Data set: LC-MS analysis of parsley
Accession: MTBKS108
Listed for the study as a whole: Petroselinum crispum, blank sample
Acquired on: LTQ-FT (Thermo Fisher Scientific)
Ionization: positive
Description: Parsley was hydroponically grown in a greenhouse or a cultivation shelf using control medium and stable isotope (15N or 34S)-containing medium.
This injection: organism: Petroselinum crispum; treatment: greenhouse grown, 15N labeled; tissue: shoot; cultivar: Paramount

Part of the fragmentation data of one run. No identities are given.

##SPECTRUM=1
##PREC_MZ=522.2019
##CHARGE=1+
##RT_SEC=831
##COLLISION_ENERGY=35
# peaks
    (162.884 | 74)
    (271.256 | 59)
    (283.354 | 237)
    (298.336 | 75)
    (325.010 | 960)
    (339.946 | 76)
    (342.879 | 999)
    (360.215 | 60)
    (503.811 | 115)
    (504.737 | 387)
//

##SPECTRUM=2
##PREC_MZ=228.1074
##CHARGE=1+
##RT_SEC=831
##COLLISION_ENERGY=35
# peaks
    (193.022 | 999)
    (210.049 | 168)
    (210.971 | 137)
//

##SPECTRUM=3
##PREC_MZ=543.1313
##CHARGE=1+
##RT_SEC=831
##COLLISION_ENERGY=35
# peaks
    (363.078 | 48)
    (381.070 | 999)
//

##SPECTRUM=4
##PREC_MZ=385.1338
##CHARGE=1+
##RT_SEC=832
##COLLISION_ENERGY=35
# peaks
    (138.883 | 161)
    (168.822 | 81)
    (205.050 | 454)
    (223.150 | 434)
    (282.897 | 87)
    (310.295 | 133)
    (327.001 | 150)
    (349.148 | 69)
    (367.233 | 999)
    (376.362 | 138)
//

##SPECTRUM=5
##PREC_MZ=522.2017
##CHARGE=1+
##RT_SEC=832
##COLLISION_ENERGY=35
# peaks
    (249.294 | 112)
    (269.970 | 224)
    (324.335 | 306)
    (325.047 | 999)
    (341.788 | 349)
    (390.332 | 95)
    (406.138 | 105)
    (445.189 | 128)
    (504.361 | 642)
    (505.170 | 140)
//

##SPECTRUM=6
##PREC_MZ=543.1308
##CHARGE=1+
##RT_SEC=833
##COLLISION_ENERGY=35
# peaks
    (381.063 | 999)
//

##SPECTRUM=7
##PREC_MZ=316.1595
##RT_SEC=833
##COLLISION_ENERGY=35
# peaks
    (136.037 | 72)
    (154.009 | 694)
    (271.794 | 116)
    (286.285 | 121)
    (287.324 | 130)
    (297.187 | 463)
    (298.286 | 999)
    (299.093 | 86)
    (300.156 | 104)
    (301.132 | 142)
//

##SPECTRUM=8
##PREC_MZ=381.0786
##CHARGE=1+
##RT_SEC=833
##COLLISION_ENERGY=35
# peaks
    (143.068 | 64)
    (149.124 | 131)
    (200.928 | 935)
    (219.055 | 892)
    (233.010 | 137)
    (319.334 | 73)
    (327.134 | 80)
    (345.143 | 197)
    (362.082 | 193)
    (363.176 | 999)
//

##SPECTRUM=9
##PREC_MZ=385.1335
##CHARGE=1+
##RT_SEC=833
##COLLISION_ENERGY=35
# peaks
    (205.056 | 415)
    (223.020 | 633)
    (263.022 | 389)
    (311.371 | 543)
    (324.719 | 543)
    (327.210 | 477)
    (341.254 | 534)
    (343.159 | 356)
    (349.347 | 303)
    (366.873 | 999)
//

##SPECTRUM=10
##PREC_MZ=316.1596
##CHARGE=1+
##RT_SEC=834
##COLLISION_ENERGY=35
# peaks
    (107.928 | 66)
    (110.043 | 58)
    (135.976 | 265)
    (136.977 | 136)
    (138.115 | 102)
    (153.986 | 999)
    (168.205 | 70)
    (297.246 | 386)
    (298.201 | 780)
    (299.013 | 214)
//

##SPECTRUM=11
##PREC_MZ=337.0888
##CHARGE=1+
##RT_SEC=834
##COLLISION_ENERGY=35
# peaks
    (124.977 | 999)
    (148.877 | 258)
    (174.942 | 576)
    (203.147 | 382)
    (206.974 | 203)
    (217.124 | 274)
    (291.063 | 302)
    (301.330 | 217)
    (318.181 | 290)
    (319.224 | 978)
//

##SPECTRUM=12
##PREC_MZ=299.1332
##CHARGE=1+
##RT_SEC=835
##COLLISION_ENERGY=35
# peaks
    (100.939 | 313)
    (131.025 | 819)
    (137.036 | 863)
    (169.077 | 557)
    (255.298 | 370)
    (268.973 | 189)
    (270.930 | 313)
    (280.886 | 999)
    (284.151 | 544)
    (297.010 | 227)
//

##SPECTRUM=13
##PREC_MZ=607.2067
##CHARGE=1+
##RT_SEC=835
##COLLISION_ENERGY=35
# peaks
    (247.020 | 224)
    (341.272 | 131)
    (342.932 | 255)
    (351.199 | 296)
    (361.152 | 276)
    (379.138 | 999)
    (444.805 | 264)
    (474.868 | 305)
    (588.457 | 221)
    (589.213 | 396)
//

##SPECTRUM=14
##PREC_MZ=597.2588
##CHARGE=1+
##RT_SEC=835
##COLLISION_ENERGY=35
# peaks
    (247.174 | 194)
    (263.199 | 244)
    (312.236 | 203)
    (329.797 | 159)
    (381.262 | 229)
    (435.161 | 260)
    (447.302 | 437)
    (465.135 | 485)
    (478.921 | 204)
    (579.282 | 999)
//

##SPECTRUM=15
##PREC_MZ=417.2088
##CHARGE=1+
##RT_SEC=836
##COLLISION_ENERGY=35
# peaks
    (119.048 | 622)
    (136.934 | 999)
    (298.311 | 155)
    (298.987 | 244)
//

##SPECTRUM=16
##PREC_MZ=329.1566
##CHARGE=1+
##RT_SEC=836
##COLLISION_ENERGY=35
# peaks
    (149.134 | 178)
    (163.016 | 197)
    (166.843 | 429)
    (179.175 | 255)
    (256.155 | 225)
    (268.995 | 327)
    (285.328 | 374)
    (292.988 | 306)
    (310.371 | 639)
    (311.172 | 999)
//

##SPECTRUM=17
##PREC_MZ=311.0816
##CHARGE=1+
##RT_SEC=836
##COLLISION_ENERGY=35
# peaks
    (162.951 | 250)
    (180.017 | 44)
    (180.969 | 999)
    (235.103 | 152)
    (293.092 | 67)
//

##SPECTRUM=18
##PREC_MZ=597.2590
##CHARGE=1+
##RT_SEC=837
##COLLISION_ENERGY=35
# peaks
    (284.328 | 236)
    (285.217 | 323)
    (312.371 | 523)
    (333.142 | 230)
    (381.322 | 256)
    (465.084 | 980)
    (499.085 | 267)
    (523.053 | 215)
    (535.342 | 220)
    (579.188 | 999)
//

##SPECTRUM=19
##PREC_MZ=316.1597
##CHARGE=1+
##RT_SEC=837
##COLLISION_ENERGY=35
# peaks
    (109.102 | 411)
    (110.053 | 656)
    (136.001 | 304)
    (137.090 | 999)
    (138.063 | 954)
    (153.118 | 307)
    (154.065 | 794)
    (298.131 | 615)
    (299.217 | 889)
    (301.211 | 191)
//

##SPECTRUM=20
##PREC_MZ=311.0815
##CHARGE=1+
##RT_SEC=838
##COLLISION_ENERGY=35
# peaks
    (162.866 | 247)
    (180.136 | 49)
    (181.005 | 999)
    (235.000 | 145)
    (293.105 | 61)
//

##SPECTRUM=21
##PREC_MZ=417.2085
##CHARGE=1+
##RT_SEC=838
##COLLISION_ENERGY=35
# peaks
    (119.008 | 649)
    (136.833 | 999)
    (298.069 | 89)
    (298.915 | 346)
//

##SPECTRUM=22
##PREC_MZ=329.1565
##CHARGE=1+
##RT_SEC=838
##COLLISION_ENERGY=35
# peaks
    (149.080 | 346)
    (167.001 | 518)
    (197.189 | 263)
    (239.067 | 422)
    (247.744 | 321)
    (256.972 | 201)
    (268.308 | 183)
    (285.186 | 400)
    (310.378 | 999)
    (311.356 | 597)
//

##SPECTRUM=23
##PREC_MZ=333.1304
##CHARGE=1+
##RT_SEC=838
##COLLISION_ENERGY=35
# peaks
    (153.013 | 62)
    (170.968 | 84)
    (315.146 | 999)
//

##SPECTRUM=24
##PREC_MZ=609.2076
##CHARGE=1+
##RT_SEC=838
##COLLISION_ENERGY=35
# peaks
    (231.274 | 126)
    (305.097 | 223)
    (308.765 | 190)
    (311.133 | 122)
    (353.185 | 999)
    (447.157 | 418)
    (477.278 | 163)
    (554.811 | 138)
    (563.166 | 198)
    (591.237 | 423)
//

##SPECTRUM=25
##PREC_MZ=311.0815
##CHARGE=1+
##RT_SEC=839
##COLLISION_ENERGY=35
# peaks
    (162.930 | 249)
    (180.911 | 999)
    (235.079 | 149)
    (293.084 | 67)
//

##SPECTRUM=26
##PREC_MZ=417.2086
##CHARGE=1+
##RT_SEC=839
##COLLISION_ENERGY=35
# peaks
    (119.022 | 999)
    (298.348 | 150)
    (298.988 | 427)
    (399.189 | 56)
//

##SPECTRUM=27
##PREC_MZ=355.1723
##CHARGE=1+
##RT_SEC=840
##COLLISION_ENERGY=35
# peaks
    (119.045 | 148)
    (141.062 | 561)
    (143.011 | 149)
    (157.046 | 300)
    (162.941 | 669)
    (175.020 | 999)
    (180.988 | 876)
    (193.153 | 316)
    (305.090 | 189)
    (337.138 | 565)
//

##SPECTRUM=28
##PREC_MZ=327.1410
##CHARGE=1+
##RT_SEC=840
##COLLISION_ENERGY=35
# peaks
    (119.052 | 999)
    (165.075 | 41)
    (309.109 | 89)
//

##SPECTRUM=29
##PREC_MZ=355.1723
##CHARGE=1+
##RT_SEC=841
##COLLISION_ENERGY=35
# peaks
    (141.012 | 283)
    (142.119 | 131)
    (156.996 | 449)
    (162.971 | 878)
    (174.915 | 999)
    (181.062 | 840)
    (193.066 | 378)
    (279.236 | 126)
    (327.317 | 139)
    (337.220 | 286)
//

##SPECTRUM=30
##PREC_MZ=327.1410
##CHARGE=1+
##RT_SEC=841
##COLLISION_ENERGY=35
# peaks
    (119.094 | 327)
    (148.915 | 165)
    (164.957 | 252)
    (183.020 | 331)
    (197.133 | 159)
    (237.016 | 351)
    (269.294 | 236)
    (270.259 | 300)
    (283.286 | 151)
    (309.208 | 999)
//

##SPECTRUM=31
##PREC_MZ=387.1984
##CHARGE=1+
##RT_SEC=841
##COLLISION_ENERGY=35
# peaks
    (119.027 | 999)
    (225.157 | 81)
    (247.066 | 49)
    (268.816 | 254)
    (369.100 | 73)
//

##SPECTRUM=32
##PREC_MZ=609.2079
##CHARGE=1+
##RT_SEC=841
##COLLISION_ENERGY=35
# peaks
    (247.254 | 89)
    (311.135 | 156)
    (353.165 | 999)
    (415.258 | 126)
    (447.164 | 300)
    (461.404 | 105)
    (477.266 | 132)
    (573.310 | 152)
    (589.963 | 100)
    (591.267 | 432)
//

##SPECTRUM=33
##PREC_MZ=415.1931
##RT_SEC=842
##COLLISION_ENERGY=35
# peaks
    (217.128 | 681)
    (235.259 | 841)
    (253.080 | 223)
    (276.979 | 127)
    (339.189 | 108)
    (355.293 | 87)
    (369.251 | 89)
    (371.319 | 116)
    (379.172 | 302)
    (396.995 | 999)
//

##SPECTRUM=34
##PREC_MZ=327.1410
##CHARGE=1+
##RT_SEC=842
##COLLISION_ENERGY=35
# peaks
    (119.082 | 477)
    (133.109 | 100)
    (145.074 | 126)
    (183.087 | 319)
    (187.186 | 173)
    (270.103 | 94)
    (281.125 | 121)
    (291.152 | 193)
    (298.363 | 258)
    (309.195 | 999)
//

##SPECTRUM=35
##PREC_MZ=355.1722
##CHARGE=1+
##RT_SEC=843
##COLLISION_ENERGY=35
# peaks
    (110.901 | 95)
    (116.975 | 151)
    (141.029 | 167)
    (156.996 | 267)
    (163.050 | 117)
    (174.919 | 999)
    (180.964 | 607)
    (193.117 | 255)
    (253.034 | 100)
    (337.099 | 253)
//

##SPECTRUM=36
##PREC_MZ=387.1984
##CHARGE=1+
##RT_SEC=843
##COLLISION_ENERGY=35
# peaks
    (118.993 | 999)
    (203.041 | 130)
    (207.096 | 77)
    (224.911 | 207)
    (265.056 | 137)
    (269.011 | 284)
    (327.281 | 94)
    (340.387 | 190)
    (368.448 | 76)
    (369.221 | 137)
//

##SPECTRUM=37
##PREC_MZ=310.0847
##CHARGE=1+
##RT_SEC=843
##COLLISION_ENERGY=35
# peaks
    (130.944 | 56)
    (161.894 | 112)
    (163.024 | 232)
    (179.985 | 999)
    (180.977 | 435)
    (234.006 | 144)
    (235.020 | 73)
    (291.085 | 57)
    (292.115 | 117)
    (301.050 | 48)
//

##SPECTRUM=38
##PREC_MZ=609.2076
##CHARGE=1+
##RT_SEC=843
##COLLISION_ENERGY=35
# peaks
    (247.307 | 143)
    (287.076 | 157)
    (342.826 | 247)
    (353.125 | 999)
    (429.174 | 151)
    (459.158 | 119)
    (463.381 | 113)
    (495.130 | 150)
    (555.770 | 169)
    (591.275 | 740)
//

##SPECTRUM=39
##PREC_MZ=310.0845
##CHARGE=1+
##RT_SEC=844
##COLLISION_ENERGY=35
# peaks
    (130.928 | 72)
    (161.914 | 126)
    (162.950 | 239)
    (179.920 | 999)
    (180.974 | 519)
    (234.000 | 133)
    (234.974 | 77)
    (292.102 | 132)
    (300.979 | 59)
//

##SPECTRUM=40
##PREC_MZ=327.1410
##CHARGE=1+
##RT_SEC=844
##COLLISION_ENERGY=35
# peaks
    (148.955 | 428)
    (167.177 | 549)
    (189.154 | 236)
    (199.243 | 500)
    (217.091 | 275)
    (250.982 | 286)
    (283.308 | 245)
    (285.183 | 999)
    (311.178 | 843)
    (314.326 | 272)
//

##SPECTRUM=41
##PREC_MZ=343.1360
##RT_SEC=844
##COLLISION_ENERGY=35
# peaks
    (181.056 | 45)
    (213.163 | 41)
    (282.272 | 98)
    (285.247 | 47)
    (296.310 | 68)
    (297.307 | 40)
    (314.390 | 999)
    (315.345 | 61)
    (324.325 | 461)
    (325.241 | 107)
//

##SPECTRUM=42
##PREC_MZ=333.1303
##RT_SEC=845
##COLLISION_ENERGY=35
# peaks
    (153.005 | 67)
    (171.017 | 92)
    (315.096 | 999)
//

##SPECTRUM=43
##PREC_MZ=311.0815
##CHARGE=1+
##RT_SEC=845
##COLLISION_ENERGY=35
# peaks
    (162.974 | 244)
    (163.992 | 245)
    (181.026 | 952)
    (181.965 | 999)
    (235.035 | 62)
    (236.131 | 255)
    (294.126 | 173)
//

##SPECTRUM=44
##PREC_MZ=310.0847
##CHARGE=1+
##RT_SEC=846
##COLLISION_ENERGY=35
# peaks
    (131.051 | 63)
    (161.939 | 127)
    (162.907 | 263)
    (179.986 | 999)
    (181.047 | 512)
    (233.999 | 163)
    (234.965 | 70)
    (292.174 | 134)
    (301.095 | 74)
//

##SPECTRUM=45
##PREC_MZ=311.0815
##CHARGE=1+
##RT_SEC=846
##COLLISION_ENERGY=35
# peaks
    (162.923 | 190)
    (164.025 | 240)
    (180.916 | 863)
    (182.029 | 999)
    (234.994 | 61)
    (235.999 | 245)
    (294.109 | 127)
//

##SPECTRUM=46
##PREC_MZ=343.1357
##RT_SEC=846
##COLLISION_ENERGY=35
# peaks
    (180.950 | 59)
    (213.047 | 56)
    (219.071 | 47)
    (314.381 | 999)
    (315.283 | 110)
    (324.358 | 459)
    (325.172 | 254)
//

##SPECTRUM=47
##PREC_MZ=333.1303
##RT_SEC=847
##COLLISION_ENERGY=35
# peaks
    (152.955 | 76)
    (171.109 | 100)
    (315.108 | 999)
//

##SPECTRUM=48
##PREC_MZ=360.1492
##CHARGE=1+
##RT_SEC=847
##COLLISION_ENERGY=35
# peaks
    (162.121 | 261)
    (179.010 | 513)
    (180.039 | 599)
    (197.163 | 911)
    (198.176 | 999)
    (199.230 | 117)
    (230.152 | 140)
    (231.253 | 102)
    (324.400 | 156)
    (351.202 | 91)
//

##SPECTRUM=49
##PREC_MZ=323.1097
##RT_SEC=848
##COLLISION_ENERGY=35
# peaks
    (119.039 | 82)
    (161.164 | 117)
    (181.050 | 87)
    (192.990 | 276)
    (207.138 | 396)
    (232.948 | 302)
    (261.026 | 592)
    (276.920 | 267)
    (287.018 | 413)
    (305.030 | 999)
//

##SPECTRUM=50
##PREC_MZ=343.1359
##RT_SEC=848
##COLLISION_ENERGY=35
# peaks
    (119.051 | 140)
    (162.928 | 52)
    (181.062 | 144)
    (212.990 | 160)
    (285.027 | 41)
    (310.672 | 64)
    (314.364 | 999)
    (324.378 | 621)
    (325.246 | 195)
//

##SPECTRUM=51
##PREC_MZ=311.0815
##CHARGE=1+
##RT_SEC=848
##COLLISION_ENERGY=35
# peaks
    (162.963 | 256)
    (163.976 | 244)
    (181.032 | 882)
    (181.984 | 999)
    (234.980 | 73)
    (236.091 | 250)
    (294.100 | 148)
//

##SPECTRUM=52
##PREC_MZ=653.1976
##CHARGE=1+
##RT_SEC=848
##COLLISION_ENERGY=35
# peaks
    (272.222 | 384)
    (310.935 | 264)
    (339.344 | 269)
    (361.231 | 244)
    (449.220 | 207)
    (472.101 | 219)
    (473.022 | 270)
    (491.142 | 396)
    (533.500 | 213)
    (634.979 | 999)
//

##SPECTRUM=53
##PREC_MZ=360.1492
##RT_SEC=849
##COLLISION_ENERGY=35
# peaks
    (106.045 | 84)
    (118.862 | 90)
    (148.869 | 119)
    (161.057 | 124)
    (179.186 | 173)
    (180.027 | 415)
    (197.048 | 398)
    (198.094 | 999)
    (230.028 | 87)
    (313.371 | 118)
//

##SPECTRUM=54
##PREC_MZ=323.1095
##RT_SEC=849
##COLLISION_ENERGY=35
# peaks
    (119.047 | 689)
    (161.040 | 75)
    (181.023 | 95)
    (193.032 | 314)
    (207.099 | 340)
    (233.028 | 260)
    (261.036 | 446)
    (277.021 | 114)
    (287.020 | 360)
    (304.991 | 999)
//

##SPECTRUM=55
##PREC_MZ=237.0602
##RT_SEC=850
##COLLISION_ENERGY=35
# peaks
    (151.076 | 105)
    (166.026 | 999)
    (167.070 | 57)
    (180.093 | 43)
    (191.093 | 57)
    (219.064 | 84)
    (221.145 | 57)
//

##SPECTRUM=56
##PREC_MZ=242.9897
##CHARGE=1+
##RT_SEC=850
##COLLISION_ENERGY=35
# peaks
    (84.973 | 183)
    (129.026 | 244)
    (145.109 | 149)
    (165.044 | 106)
    (183.107 | 45)
    (196.195 | 136)
    (197.134 | 999)
    (215.215 | 85)
    (224.021 | 187)
    (225.127 | 525)
//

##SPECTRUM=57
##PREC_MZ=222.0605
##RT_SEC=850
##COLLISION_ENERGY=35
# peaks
    (113.024 | 89)
    (168.998 | 90)
    (186.791 | 999)
    (204.067 | 108)
    (204.904 | 127)
//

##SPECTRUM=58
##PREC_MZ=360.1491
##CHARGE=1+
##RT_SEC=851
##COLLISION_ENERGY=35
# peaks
    (179.179 | 414)
    (180.134 | 220)
    (197.093 | 231)
    (198.039 | 782)
    (300.212 | 268)
    (315.778 | 204)
    (324.797 | 288)
    (332.375 | 154)
    (341.346 | 999)
    (342.337 | 508)
//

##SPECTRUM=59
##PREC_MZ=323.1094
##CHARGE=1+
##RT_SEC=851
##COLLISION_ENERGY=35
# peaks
    (118.968 | 999)
    (160.998 | 68)
    (181.033 | 88)
    (193.013 | 146)
    (207.111 | 122)
    (232.899 | 132)
    (261.028 | 280)
    (277.067 | 115)
    (287.018 | 139)
    (305.056 | 422)
//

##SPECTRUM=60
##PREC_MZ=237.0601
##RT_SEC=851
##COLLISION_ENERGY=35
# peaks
    (151.050 | 106)
    (166.013 | 999)
    (167.133 | 59)
    (180.165 | 43)
    (190.842 | 70)
    (219.120 | 99)
//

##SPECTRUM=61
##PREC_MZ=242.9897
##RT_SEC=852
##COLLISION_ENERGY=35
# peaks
    (85.005 | 201)
    (99.026 | 45)
    (129.066 | 337)
    (145.091 | 187)
    (165.049 | 118)
    (169.074 | 55)
    (197.004 | 999)
    (215.082 | 71)
    (224.183 | 189)
    (225.124 | 513)
//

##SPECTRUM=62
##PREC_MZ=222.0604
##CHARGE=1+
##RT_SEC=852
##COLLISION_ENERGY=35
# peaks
    (112.862 | 566)
    (142.956 | 42)
    (151.996 | 61)
    (169.001 | 692)
    (175.133 | 118)
    (185.109 | 201)
    (203.243 | 122)
    (204.069 | 883)
    (204.908 | 999)
//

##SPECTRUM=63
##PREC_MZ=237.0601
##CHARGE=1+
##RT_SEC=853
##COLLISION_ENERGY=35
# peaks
    (150.997 | 88)
    (166.007 | 999)
    (167.095 | 89)
    (191.015 | 92)
    (219.101 | 63)
//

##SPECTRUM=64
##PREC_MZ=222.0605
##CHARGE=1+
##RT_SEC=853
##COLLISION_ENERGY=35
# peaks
    (112.997 | 87)
    (169.059 | 74)
    (186.824 | 999)
    (203.996 | 73)
    (204.799 | 163)
//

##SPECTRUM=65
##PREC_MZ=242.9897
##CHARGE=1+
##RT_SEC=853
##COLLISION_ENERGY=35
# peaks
    (85.032 | 170)
    (99.052 | 49)
    (129.073 | 376)
    (145.042 | 204)
    (165.099 | 106)
    (196.158 | 106)
    (197.019 | 999)
    (215.070 | 48)
    (224.063 | 119)
    (225.036 | 497)
//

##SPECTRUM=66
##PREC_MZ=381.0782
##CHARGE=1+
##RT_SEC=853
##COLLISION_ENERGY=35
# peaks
    (200.875 | 895)
    (219.015 | 999)
    (233.161 | 88)
    (251.126 | 76)
    (290.845 | 167)
    (293.182 | 98)
    (319.044 | 483)
    (345.024 | 119)
    (362.149 | 122)
    (363.124 | 503)
//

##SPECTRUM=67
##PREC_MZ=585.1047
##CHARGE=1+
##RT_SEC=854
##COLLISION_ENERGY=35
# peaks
    (381.133 | 999)
    (408.456 | 155)
    (409.144 | 269)
    (422.502 | 141)
    (423.228 | 149)
    (453.208 | 319)
    (493.205 | 222)
    (493.976 | 132)
    (549.141 | 296)
    (566.831 | 456)
//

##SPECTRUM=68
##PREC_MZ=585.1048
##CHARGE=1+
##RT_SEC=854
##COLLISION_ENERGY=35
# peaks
    (381.146 | 999)
    (395.162 | 125)
    (405.000 | 218)
    (409.009 | 294)
    (423.146 | 208)
    (453.229 | 161)
    (454.948 | 283)
    (549.218 | 167)
    (565.929 | 115)
    (566.957 | 875)
//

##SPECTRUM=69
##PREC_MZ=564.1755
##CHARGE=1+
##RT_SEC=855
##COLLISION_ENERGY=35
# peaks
    (255.058 | 897)
    (313.009 | 705)
    (349.067 | 266)
    (371.272 | 365)
    (431.726 | 391)
    (434.047 | 322)
    (472.863 | 320)
    (545.520 | 912)
    (546.445 | 999)
    (547.249 | 660)
//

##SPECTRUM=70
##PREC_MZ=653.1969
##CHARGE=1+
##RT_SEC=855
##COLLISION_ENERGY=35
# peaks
    (289.038 | 160)
    (308.273 | 145)
    (310.977 | 999)
    (431.434 | 179)
    (446.994 | 211)
    (449.013 | 814)
    (476.944 | 175)
    (487.088 | 209)
    (491.182 | 149)
    (635.182 | 706)
//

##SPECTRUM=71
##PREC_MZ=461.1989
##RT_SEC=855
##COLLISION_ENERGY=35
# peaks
    (192.917 | 225)
    (207.070 | 343)
    (247.195 | 406)
    (280.959 | 622)
    (299.161 | 482)
    (324.902 | 223)
    (370.423 | 284)
    (380.948 | 216)
    (417.243 | 999)
    (443.140 | 838)
//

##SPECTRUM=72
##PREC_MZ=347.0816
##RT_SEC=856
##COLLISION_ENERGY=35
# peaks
    (270.987 | 415)
    (328.188 | 92)
    (329.099 | 999)
//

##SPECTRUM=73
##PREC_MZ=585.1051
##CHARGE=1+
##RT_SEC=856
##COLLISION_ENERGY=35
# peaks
    (302.802 | 98)
    (381.147 | 999)
    (404.965 | 235)
    (422.401 | 164)
    (423.085 | 211)
    (453.103 | 288)
    (495.107 | 121)
    (522.968 | 123)
    (548.925 | 99)
    (567.085 | 369)
//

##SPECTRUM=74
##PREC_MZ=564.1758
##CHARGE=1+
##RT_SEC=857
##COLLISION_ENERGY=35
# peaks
    (222.014 | 232)
    (254.992 | 669)
    (313.073 | 793)
    (352.143 | 201)
    (360.000 | 763)
    (387.867 | 444)
    (411.755 | 236)
    (433.790 | 507)
    (545.450 | 549)
    (546.753 | 999)
//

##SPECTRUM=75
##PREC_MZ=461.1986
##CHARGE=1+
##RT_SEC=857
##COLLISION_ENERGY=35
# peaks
    (193.020 | 556)
    (247.169 | 558)
    (281.102 | 694)
    (288.873 | 238)
    (298.921 | 999)
    (310.306 | 188)
    (325.001 | 195)
    (417.270 | 803)
    (425.052 | 267)
    (443.068 | 640)
//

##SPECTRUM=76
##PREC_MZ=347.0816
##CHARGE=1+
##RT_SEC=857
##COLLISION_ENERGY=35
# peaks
    (271.023 | 435)
    (328.105 | 70)
    (329.127 | 999)
//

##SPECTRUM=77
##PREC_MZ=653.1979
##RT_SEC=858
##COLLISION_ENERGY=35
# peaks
    (327.120 | 329)
    (370.248 | 314)
    (378.909 | 372)
    (428.156 | 305)
    (430.969 | 489)
    (445.266 | 345)
    (449.156 | 999)
    (477.099 | 592)
    (491.112 | 334)
    (634.881 | 393)
//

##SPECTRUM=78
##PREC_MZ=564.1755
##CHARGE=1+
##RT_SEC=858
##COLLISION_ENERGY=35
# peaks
    (255.134 | 137)
    (313.104 | 999)
    (348.949 | 205)
    (359.987 | 208)
    (370.990 | 291)
    (382.085 | 120)
    (461.184 | 133)
    (545.056 | 183)
    (546.189 | 553)
    (547.107 | 673)
//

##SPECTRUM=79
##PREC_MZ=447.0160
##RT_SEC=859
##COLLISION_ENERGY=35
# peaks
    (255.186 | 143)
    (285.037 | 111)
    (295.104 | 364)
    (296.305 | 304)
    (297.242 | 83)
    (355.063 | 359)
    (402.261 | 88)
    (403.309 | 114)
    (409.337 | 86)
    (429.125 | 999)
//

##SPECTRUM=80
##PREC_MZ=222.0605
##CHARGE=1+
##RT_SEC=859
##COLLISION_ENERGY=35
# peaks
    (112.959 | 95)
    (168.976 | 83)
    (170.055 | 50)
    (186.804 | 999)
    (187.884 | 519)
    (204.888 | 352)
    (205.899 | 92)
    (207.126 | 47)
//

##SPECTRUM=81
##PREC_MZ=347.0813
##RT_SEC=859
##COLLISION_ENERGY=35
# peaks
    (271.055 | 438)
    (329.120 | 999)
//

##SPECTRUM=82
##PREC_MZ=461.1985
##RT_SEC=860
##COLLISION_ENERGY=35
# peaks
    (193.095 | 460)
    (207.185 | 186)
    (280.906 | 538)
    (299.041 | 605)
    (307.034 | 207)
    (369.330 | 262)
    (371.332 | 201)
    (417.178 | 616)
    (425.049 | 186)
    (443.038 | 999)
//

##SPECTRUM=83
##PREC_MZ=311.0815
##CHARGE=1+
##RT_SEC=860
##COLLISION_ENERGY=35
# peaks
    (162.964 | 257)
    (180.997 | 999)
    (235.053 | 153)
    (293.077 | 89)
//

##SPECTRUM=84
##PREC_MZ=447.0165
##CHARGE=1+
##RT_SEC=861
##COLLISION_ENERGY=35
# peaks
    (249.054 | 285)
    (267.084 | 310)
    (283.738 | 227)
    (285.086 | 230)
    (295.125 | 224)
    (296.347 | 561)
    (354.975 | 515)
    (411.239 | 361)
    (428.523 | 734)
    (429.265 | 999)
//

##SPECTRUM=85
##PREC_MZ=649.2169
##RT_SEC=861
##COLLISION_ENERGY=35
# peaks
    (322.725 | 458)
    (329.105 | 270)
    (415.186 | 286)
    (416.494 | 256)
    (445.159 | 999)
    (469.130 | 591)
    (472.978 | 576)
    (487.001 | 233)
    (528.957 | 268)
    (551.203 | 249)
//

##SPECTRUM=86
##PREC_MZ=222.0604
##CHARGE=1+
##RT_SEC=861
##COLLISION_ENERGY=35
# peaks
    (112.972 | 85)
    (168.979 | 92)
    (170.008 | 48)
    (186.773 | 999)
    (187.928 | 493)
    (204.856 | 358)
    (205.928 | 72)
//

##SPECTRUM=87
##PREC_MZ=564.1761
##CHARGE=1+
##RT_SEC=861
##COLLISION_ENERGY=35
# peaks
    (281.315 | 249)
    (353.180 | 340)
    (360.734 | 180)
    (361.390 | 165)
    (397.739 | 198)
    (430.903 | 316)
    (467.132 | 250)
    (482.671 | 141)
    (547.200 | 999)
    (555.857 | 244)
//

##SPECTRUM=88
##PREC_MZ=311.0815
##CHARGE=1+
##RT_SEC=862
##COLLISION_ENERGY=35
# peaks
    (162.963 | 242)
    (180.173 | 51)
    (181.013 | 999)
    (235.028 | 151)
    (293.141 | 81)
//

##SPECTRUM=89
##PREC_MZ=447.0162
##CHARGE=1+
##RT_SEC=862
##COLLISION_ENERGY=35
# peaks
    (242.974 | 220)
    (249.150 | 151)
    (267.200 | 196)
    (282.948 | 169)
    (295.150 | 635)
    (315.112 | 202)
    (355.064 | 520)
    (403.331 | 192)
    (428.515 | 329)
    (429.183 | 999)
//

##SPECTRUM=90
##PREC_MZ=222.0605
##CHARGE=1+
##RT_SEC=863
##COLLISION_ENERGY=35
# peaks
    (112.904 | 115)
    (168.912 | 93)
    (169.911 | 53)
    (186.170 | 145)
    (186.846 | 999)
    (187.843 | 555)
    (204.814 | 357)
    (205.759 | 102)
    (207.009 | 44)
//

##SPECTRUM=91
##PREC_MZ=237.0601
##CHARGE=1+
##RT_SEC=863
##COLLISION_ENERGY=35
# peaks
    (150.106 | 56)
    (166.088 | 959)
    (167.006 | 999)
    (192.098 | 214)
    (194.202 | 71)
    (205.945 | 52)
    (208.947 | 102)
    (210.220 | 99)
    (220.147 | 337)
    (221.926 | 79)
//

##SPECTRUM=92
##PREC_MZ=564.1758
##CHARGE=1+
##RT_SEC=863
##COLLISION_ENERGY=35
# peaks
    (255.289 | 125)
    (283.209 | 182)
    (309.311 | 374)
    (314.005 | 136)
    (359.931 | 307)
    (361.141 | 475)
    (430.965 | 261)
    (466.979 | 230)
    (535.456 | 138)
    (547.211 | 999)
//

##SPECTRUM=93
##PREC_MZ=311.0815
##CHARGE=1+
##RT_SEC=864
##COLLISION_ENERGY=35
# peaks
    (162.965 | 239)
    (180.951 | 999)
    (235.019 | 158)
    (293.044 | 94)
//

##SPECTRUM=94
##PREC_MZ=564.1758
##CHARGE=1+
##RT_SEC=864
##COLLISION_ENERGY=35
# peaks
    (255.165 | 136)
    (283.350 | 399)
    (361.171 | 391)
    (403.035 | 612)
    (435.284 | 146)
    (458.761 | 160)
    (466.828 | 126)
    (511.164 | 136)
    (546.507 | 768)
    (547.341 | 999)
//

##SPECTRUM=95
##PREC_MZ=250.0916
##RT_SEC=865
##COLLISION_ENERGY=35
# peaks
    (96.003 | 217)
    (119.019 | 999)
    (120.012 | 248)
    (147.989 | 320)
    (174.789 | 455)
    (180.164 | 738)
    (204.233 | 568)
    (207.967 | 361)
    (232.037 | 695)
    (233.273 | 255)
//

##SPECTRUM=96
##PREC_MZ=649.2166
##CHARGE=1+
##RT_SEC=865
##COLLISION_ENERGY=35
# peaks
    (283.143 | 428)
    (284.981 | 428)
    (295.057 | 449)
    (309.272 | 378)
    (364.341 | 431)
    (440.970 | 431)
    (445.151 | 872)
    (469.113 | 999)
    (487.272 | 468)
    (546.990 | 590)
//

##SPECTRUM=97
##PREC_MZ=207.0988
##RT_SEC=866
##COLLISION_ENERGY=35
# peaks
    (132.942 | 50)
    (135.064 | 159)
    (145.064 | 46)
    (147.002 | 78)
    (150.987 | 134)
    (161.120 | 295)
    (171.117 | 214)
    (175.046 | 71)
    (189.080 | 999)
//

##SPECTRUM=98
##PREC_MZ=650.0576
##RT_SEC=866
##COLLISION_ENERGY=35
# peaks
    (282.745 | 322)
    (323.702 | 322)
    (324.365 | 288)
    (353.433 | 270)
    (375.104 | 488)
    (517.216 | 347)
    (531.384 | 461)
    (593.316 | 340)
    (631.478 | 999)
    (632.327 | 375)
//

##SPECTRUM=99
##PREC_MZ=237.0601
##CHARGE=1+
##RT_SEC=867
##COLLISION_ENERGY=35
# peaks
    (84.099 | 64)
    (122.018 | 68)
    (150.191 | 62)
    (151.111 | 65)
    (165.901 | 455)
    (167.015 | 999)
    (180.170 | 60)
    (188.075 | 59)
    (192.080 | 139)
    (220.060 | 87)
//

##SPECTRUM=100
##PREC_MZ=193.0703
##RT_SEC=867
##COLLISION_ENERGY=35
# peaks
    (119.115 | 44)
    (129.068 | 62)
    (137.165 | 91)
    (146.948 | 999)
    (149.045 | 155)
    (150.126 | 68)
    (150.965 | 88)
    (156.986 | 218)
    (164.925 | 359)
    (175.040 | 774)
//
